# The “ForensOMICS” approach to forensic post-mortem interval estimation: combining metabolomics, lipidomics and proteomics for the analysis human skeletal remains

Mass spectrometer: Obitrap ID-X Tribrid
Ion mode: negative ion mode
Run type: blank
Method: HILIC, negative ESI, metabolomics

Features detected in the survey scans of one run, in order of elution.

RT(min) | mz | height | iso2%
4.01 | 313.695 | 1.6e4 | -
4.01 | 124.040 | 4.2e4 | -
4.03 | 118.993 | 3.9e4 | -
4.03 | 269.746 | 2.6e4 | -
4.03 | 271.744 | 9.9e3 | -
4.03 | 390.821 | 9.9e3 | -
4.03 | 267.748 | 3.1e4 | -
4.03 | 201.822 | 2.9e4 | -
4.03 | 314.727 | 1.2e4 | -
4.04 | 122.976 | 7.5e3 | -
4.05 | 114.936 | 8.4e3 | -
4.06 | 127.001 | 9.7e3 | -
4.07 | 123.902 | 3.5e4 | -
4.07 | 199.043 | 2.8e4 | -
4.07 | 312.728 | 1.0e4 | -
4.10 | 966.001 | 1.6e4 | -
4.10 | 124.040 | 4.5e4 | -
4.11 | 510.881 | 7.4e3 | -
4.12 | 132.868 | 5.0e4 | -
4.13 | 121.030 | 3.0e4 | -
4.13 | 220.793 | 1.2e4 | -
4.13 | 126.031 | 7.3e3 | -
4.14 | 123.902 | 5.1e4 | -
4.14 | 118.993 | 3.9e4 | -
4.14 | 222.791 | 2.2e4 | -
4.14 | 112.990 | 1.6e4 | -
4.14 | 224.790 | 1.4e4 | -
4.15 | 194.989 | 1.2e4 | -
4.16 | 112.990 | 1.5e4 | -
4.17 | 124.040 | 4.7e4 | -
4.18 | 278.904 | 9.0e3 | -
4.21 | 148.062 | 1.7e4 | -
4.21 | 270.778 | 7.8e3 | -
4.22 | 173.406 | 1.1e4 | -
4.23 | 211.057 | 1.0e4 | -
4.23 | 138.988 | 7.6e3 | -
4.24 | 262.054 | 1.0e4 | -
4.25 | 134.047 | 4.7e4 | -
4.25 | 124.040 | 4.4e4 | -
4.25 | 119.947 | 2.4e4 | -
4.28 | 310.141 | 1.2e4 | -
4.29 | 173.408 | 1.1e4 | -
4.30 | 279.164 | 1.5e4 | -
4.31 | 135.051 | 1.1e4 | -
4.31 | 233.943 | 8.5e3 | -
4.32 | 373.136 | 8.5e3 | -
4.32 | 157.087 | 1.2e4 | -
4.33 | 123.902 | 5.9e4 | -
4.33 | 314.136 | 7.6e3 | -
4.33 | 298.037 | 1.0e4 | -
4.33 | 143.035 | 7.2e3 | -
4.35 | 231.945 | 1.3e4 | -
4.36 | 173.409 | 1.1e4 | -
4.37 | 228.160 | 4.6e4 | -
4.37 | 112.989 | 1.4e4 | -
4.37 | 178.840 | 9.0e3 | -
4.38 | 123.902 | 5.2e4 | -
4.39 | 249.043 | 7.9e3 | -
4.39 | 124.040 | 4.7e4 | -
4.42 | 259.813 | 7.3e3 | -
4.42 | 325.906 | 7.7e3 | -
4.44 | 257.939 | 1.2e4 | -
4.47 | 124.040 | 5.0e4 | -
4.47 | 113.000 | 7.2e3 | -
4.48 | 199.043 | 2.5e4 | -
4.48 | 246.805 | 7.8e3 | -
4.48 | 159.869 | 7.2e3 | -
4.48 | 537.901 | 1.2e4 | -
4.49 | 262.912 | 9.9e3 | -
4.50 | 124.040 | 4.3e4 | -
4.50 | 173.406 | 1.1e4 | -
4.51 | 119.947 | 2.2e4 | -
4.51 | 207.942 | 7.5e3 | -
4.52 | 178.840 | 9.1e3 | -
4.57 | 258.916 | 2.1e4 | -
4.58 | 268.779 | 7.9e3 | -
4.58 | 366.123 | 7.4e3 | -
4.59 | 249.977 | 1.1e4 | -
4.59 | 346.872 | 2.1e4 | -
4.59 | 321.062 | 9.5e3 | -
4.61 | 547.832 | 7.3e3 | -
4.61 | 173.407 | 1.1e4 | -
4.64 | 123.902 | 5.1e4 | -
4.65 | 445.260 | 7.3e3 | -
4.65 | 112.989 | 1.4e4 | -
4.66 | 349.057 | 1.3e4 | -
4.68 | 124.040 | 4.6e4 | -
4.70 | 173.410 | 8.8e3 | -
4.71 | 123.902 | 5.2e4 | -
4.71 | 225.796 | 4.2e4 | -
4.71 | 212.835 | 1.1e4 | -
4.71 | 246.805 | 7.9e3 | -
4.77 | 164.035 | 7.3e3 | -
4.79 | 123.902 | 5.3e4 | -
4.79 | 121.030 | 2.8e4 | -
4.79 | 311.080 | 9.3e3 | -
4.79 | 114.936 | 8.9e3 | -
4.79 | 367.106 | 8.4e3 | -
4.79 | 101.981 | 8.0e3 | -
4.80 | 173.409 | 1.1e4 | -
4.81 | 268.130 | 1.0e4 | -
4.83 | 277.906 | 7.2e3 | -
4.85 | 123.902 | 4.6e4 | -
4.86 | 199.043 | 2.3e4 | -
4.86 | 118.993 | 3.8e4 | -
4.89 | 123.902 | 5.4e4 | -
4.90 | 265.148 | 4.6e4 | -
4.90 | 279.163 | 2.0e4 | -
4.90 | 312.172 | 7.2e3 | -
4.91 | 124.040 | 4.7e4 | -
4.92 | 112.990 | 1.3e4 | -
4.92 | 118.993 | 3.6e4 | -
4.94 | 456.344 | 9.2e3 | -
4.94 | 123.902 | 5.6e4 | -
4.96 | 176.843 | 2.4e4 | -
4.97 | 173.409 | 1.1e4 | -
4.98 | 318.874 | 7.7e3 | -
4.98 | 199.043 | 1.9e4 | -
5.00 | 119.947 | 2.5e4 | -
5.03 | 118.993 | 3.6e4 | -
5.03 | 252.979 | 8.5e3 | -
5.03 | 429.163 | 7.6e3 | -
5.07 | 123.902 | 5.0e4 | -
5.07 | 143.071 | 8.4e3 | -
5.09 | 173.407 | 1.1e4 | -
5.09 | 124.040 | 4.5e4 | -
5.10 | 512.896 | 1.1e4 | -
5.10 | 325.906 | 7.3e3 | -
5.10 | 530.866 | 7.7e3 | -
5.12 | 167.878 | 3.1e4 | -
5.13 | 254.078 | 9.2e3 | -
5.13 | 119.947 | 2.5e4 | -
5.14 | 123.902 | 5.7e4 | -
5.14 | 268.049 | 1.0e4 | -
5.16 | 267.108 | 8.4e3 | -
5.16 | 319.047 | 1.9e4 | -
5.16 | 214.145 | 1.4e4 | -
5.17 | 346.872 | 2.8e4 | -
5.17 | 348.869 | 2.2e4 | -
5.17 | 199.043 | 2.2e4 | -
5.17 | 279.164 | 1.2e4 | -
5.19 | 118.993 | 3.6e4 | -
5.20 | 124.040 | 4.3e4 | -
5.23 | 244.807 | 7.4e3 | -
5.23 | 159.869 | 7.8e3 | -
5.25 | 173.407 | 1.1e4 | -
5.30 | 112.988 | 1.7e4 | -
5.30 | 146.973 | 9.1e3 | -
5.31 | 479.170 | 8.1e3 | -
5.31 | 523.001 | 7.3e3 | -
5.32 | 173.409 | 1.1e4 | -
5.33 | 462.879 | 1.5e4 | -
5.34 | 123.902 | 5.0e4 | -
5.34 | 169.877 | 2.8e4 | -
5.34 | 346.872 | 2.6e4 | -
5.34 | 199.043 | 1.9e4 | -
5.34 | 227.793 | 1.3e4 | -
5.34 | 279.163 | 1.3e4 | -
5.34 | 267.774 | 8.3e3 | -
5.36 | 222.791 | 7.3e3 | -
5.36 | 123.902 | 5.2e4 | -
5.36 | 124.040 | 4.6e4 | -
5.38 | 445.260 | 7.2e3 | -
5.40 | 409.136 | 8.6e3 | -
5.41 | 296.981 | 7.4e3 | -
5.41 | 124.040 | 4.4e4 | -
5.42 | 118.993 | 3.8e4 | -
5.44 | 123.902 | 5.0e4 | -
5.44 | 121.030 | 2.7e4 | -
5.44 | 122.025 | 2.7e4 | -
5.45 | 124.040 | 4.6e4 | -
5.48 | 123.902 | 5.9e4 | -
5.48 | 300.075 | 1.0e4 | -
5.49 | 173.409 | 1.1e4 | -
5.49 | 178.843 | 1.9e4 | -
5.50 | 309.174 | 1.2e4 | -
5.51 | 113.989 | 2.7e4 | -
5.51 | 326.187 | 7.2e3 | -
5.51 | 124.040 | 4.5e4 | -
5.52 | 254.078 | 7.6e3 | -
5.53 | 173.406 | 1.1e4 | -
5.54 | 173.957 | 7.4e3 | -
5.56 | 191.108 | 9.6e3 | -
5.56 | 199.850 | 7.7e3 | -
5.57 | 173.409 | 1.0e4 | -
5.59 | 121.030 | 2.8e4 | -
5.61 | 124.040 | 4.4e4 | -
5.62 | 346.872 | 2.5e4 | -
5.62 | 246.805 | 8.7e3 | -
5.63 | 114.936 | 8.6e3 | -
5.63 | 666.020 | 1.0e4 | -
5.65 | 123.902 | 5.9e4 | -
5.65 | 199.043 | 2.4e4 | -
5.65 | 279.164 | 1.7e4 | -
5.65 | 388.074 | 1.2e4 | -
5.65 | 244.807 | 9.0e3 | -
5.65 | 378.084 | 7.7e3 | -
5.67 | 146.973 | 8.5e3 | -
5.68 | 358.125 | 7.6e3 | -
5.69 | 119.947 | 2.5e4 | -
